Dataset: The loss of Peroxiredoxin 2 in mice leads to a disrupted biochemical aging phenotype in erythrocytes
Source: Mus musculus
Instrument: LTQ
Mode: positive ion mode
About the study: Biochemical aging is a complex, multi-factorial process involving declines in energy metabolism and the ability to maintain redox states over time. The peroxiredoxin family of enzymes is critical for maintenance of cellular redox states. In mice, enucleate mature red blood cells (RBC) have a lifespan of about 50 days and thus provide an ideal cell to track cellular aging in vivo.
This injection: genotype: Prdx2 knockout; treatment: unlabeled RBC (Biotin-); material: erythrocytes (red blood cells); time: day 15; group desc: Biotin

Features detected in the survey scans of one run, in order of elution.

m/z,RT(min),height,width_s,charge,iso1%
394.4,0.08,3.8e4,3,-,-
411.4,0.17,1.5e4,12,-,-
411.0,0.36,1.3e4,12,-,-
411.7,0.40,1.3e4,10,1,27
411.3,0.48,1.3e4,4,1,39
234.1,0.53,4.4e4,4,-,-
132.3,0.53,1.7e4,3,-,-
235.1,0.53,1.4e4,4,-,-
167.0,0.53,8.2e4,4,-,-
164.9,0.53,6.7e4,4,-,-
166.1,0.53,4.9e4,4,-,-
149.0,0.53,4.5e4,4,-,-
179.0,0.53,2.5e4,4,-,-
163.0,0.53,2.4e4,5,-,-
119.0,0.54,8.1e4,4,-,-
298.2,0.54,6.2e4,6,1,31
150.2,0.54,5.8e4,4,-,-
164.1,0.54,3.3e4,4,-,-
104.4,0.54,1.9e4,4,-,-
121.0,0.55,5.1e4,4,-,-
138.1,0.55,3.0e4,3,-,-
120.1,0.55,2.0e4,4,-,-
139.0,0.56,5.4e4,4,-,-
162.2,0.56,1.4e4,4,-,-
145.1,0.58,2.8e4,8,-,-
237.1,0.58,1.8e4,2,-,-
239.1,0.58,1.3e4,5,-,-
404.7,0.58,1.3e4,3,-,-
372.9,0.58,1.2e4,2,-,-
472.7,0.58,1.1e4,2,-,-
168.2,0.59,9.0e4,2,-,-
223.1,0.59,3.5e4,7,-,-
307.0,0.59,1.3e4,4,-,-
305.0,0.59,1.2e4,2,-,-
159.0,0.59,6.7e4,6,-,-
548.7,0.59,1.4e4,5,1,7
608.7,0.59,1.1e4,2,-,-
255.1,0.60,2.2e4,4,-,-
260.1,0.60,1.4e4,5,-,-
140.1,0.60,1.4e4,3,-,-
